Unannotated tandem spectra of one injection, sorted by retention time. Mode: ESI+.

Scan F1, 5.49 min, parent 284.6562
big peaks, above 33% of base peak	223.1154 / 232.1237 / 241.1286 / 271.1488 / 250.1366 / 214.1099 / 253.1366 / 262.1438
mid-size peaks, 8-33%	167.0303 / 147.0442 / 200.1122 / 259.1327 / 273.1506 / 213.1174 / 209.1242 / 264.1442 / 194.0841 / 189.0813 / 168.0390 / 261.8876 / 217.0868 / 261.1235 / 133.0986 / 191.0839 / 223.7979 / 129.0669 / 156.0631 / 209.1026

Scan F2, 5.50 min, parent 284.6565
big peaks, above 33% of base peak	223.1159 / 241.1274 / 232.1201 / 167.0326 / 250.1308
mid-size peaks, 8-33%	253.1360 / 214.1092 / 233.1238 / 205.0990 / 271.1536 / 147.0435 / 210.1082 / 231.8301 / 247.0636 / 262.1394 / 252.8022 / 223.2215 / 119.0383 / 257.2511 / 224.1244 / 228.2290 / 269.1086 / 182.0737 / 204.0897 / 137.1334 / 143.0884 / 241.2361 / 205.0477

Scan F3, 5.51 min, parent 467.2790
big peaks, above 33% of base peak	463.2368 / 444.2686 / 426.2530 / 435.2549 / 159.1181 / 464.2372
mid-size peaks, 8-33%	445.2248 / 417.2500 / 426.7508 / 427.2103 / 429.2642 / 436.2676 / 429.2971 / 449.3330 / 444.7550 / 261.1855 / 417.7372 / 216.1387 / 435.7541 / 311.2330 / 203.1422 / 199.1516 / 353.2481 / 465.2748 / 166.0896 / 217.1267 / 413.3120 / 287.1957

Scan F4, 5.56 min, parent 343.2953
big peaks, above 33% of base peak	240.2327
mid-size peaks, 8-33%	241.2361 / 343.2949
small peaks, below 8%	183.1745 / 242.2377 / 262.1370 / 141.9955 / 317.2898 / 254.1749 / 240.1591 / 184.9433 / 197.1255 / 86.0319 / 108.0869 / 110.0647 / 109.1020 / 118.9711 / 235.1382

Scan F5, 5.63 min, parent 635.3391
big peaks, above 33% of base peak	589.3095 / 464.2152 / 465.2236 / 590.3046
mid-size peaks, 8-33%	392.1983 / 346.1892 / 301.1537 / 347.2021 / 348.2105 / 232.0454 / 591.3017 / 274.1736 / 418.2036 / 195.0907 / 249.1914 / 256.2621 / 297.1299 / 333.1992 / 457.3144 / 242.2505 / 516.3181 / 607.3602 / 133.0319 / 320.1716 / 273.1687 / 362.1100 / 447.2206 / 466.2509

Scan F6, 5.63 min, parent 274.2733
big peaks, above 33% of base peak	274.2725
mid-size peaks, 8-33%	171.1385 / 231.1818 / 137.0570 / 193.1330 / 114.1356 / 121.0980 / 183.1488 / 225.0748
small peaks, below 8%	167.1076 / 152.0638 / 229.9889 / 264.1431 / 257.1212

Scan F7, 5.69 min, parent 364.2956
big peaks, above 33% of base peak	364.2954 / 291.2789
mid-size peaks, 8-33%	347.3052 / 320.3098 / 126.0928 / 292.2737 / 329.1666 / 165.1306 / 318.2926
small peaks, below 8%	190.0894 / 352.7038 / 265.1718 / 335.1712 / 362.2084 / 159.1154 / 219.1504 / 349.3179 / 352.1881 / 183.0791 / 137.0544 / 330.2722 / 125.0955 / 152.8706 / 362.2754 / 175.1482 / 294.0908 / 174.1231 / 318.2313

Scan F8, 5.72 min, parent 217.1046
big peaks, above 33% of base peak	217.1038
mid-size peaks, 8-33%	81.0702 / 208.1533 / 185.0260 / 172.0868 / 189.0397 / 197.0480 / 171.1240 / 176.9710
small peaks, below 8%	122.0579 / 173.1108 / 192.9760 / 210.9378

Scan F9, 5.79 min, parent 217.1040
big peaks, above 33% of base peak	217.1048
mid-size peaks, 8-33%	163.1040 / 201.1859 / 187.0799
small peaks, below 8%	199.1649 / 126.1398 / 140.9569 / 187.1454

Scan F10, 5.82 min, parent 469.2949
big peaks, above 33% of base peak	469.2969
mid-size peaks, 8-33%	397.3132 / 449.2539 / 135.0829 / 453.3309 / 217.1585 / 123.1162 / 159.1164 / 121.1039 / 177.1627 / 203.1422 / 385.2339 / 149.0928 / 177.0864 / 95.0838 / 355.2618 / 435.3275 / 339.1971 / 451.3015 / 139.1135 / 187.1461 / 377.2890 / 183.1220 / 191.1417 / 435.2403 / 147.1274 / 228.0451 / 431.2492

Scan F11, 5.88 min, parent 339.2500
big peaks, above 33% of base peak	339.2536
mid-size peaks, 8-33%	337.2602 / 81.0672 / 127.0762 / 90.1071 / 321.1507 / 127.0540 / 179.1383 / 282.0220 / 201.1281 / 295.0782 / 324.2477 / 168.1072 / 121.0996 / 276.1765 / 324.1613 / 229.0668 / 256.1433 / 286.1577 / 331.0854 / 175.1494 / 292.3017 / 337.1249 / 182.0960 / 291.0666 / 294.2015 / 323.2406
small peaks, below 8%	226.2256

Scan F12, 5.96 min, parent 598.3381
big peaks, above 33% of base peak	162.0545 / 208.0596
mid-size peaks, 8-33%	190.0489 / 146.0593 / 209.0601
small peaks, below 8%	596.3062 / 457.2540 / 355.2621 / 373.2702 / 144.0502 / 575.2958 / 163.0541 / 447.2388 / 147.0649 / 255.1974 / 371.2624 / 207.8929 / 448.2419 / 511.2544 / 580.3282 / 596.4196 / 519.2603 / 565.3004 / 374.2759 / 579.3180 / 547.2818 / 118.0679 / 173.0958

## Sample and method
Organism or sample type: Mus musculus
Acquired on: Bruker impact HD (Q-TOF)
Preparation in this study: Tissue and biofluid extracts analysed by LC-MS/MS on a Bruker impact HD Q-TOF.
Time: embryonic day 17.5
Study: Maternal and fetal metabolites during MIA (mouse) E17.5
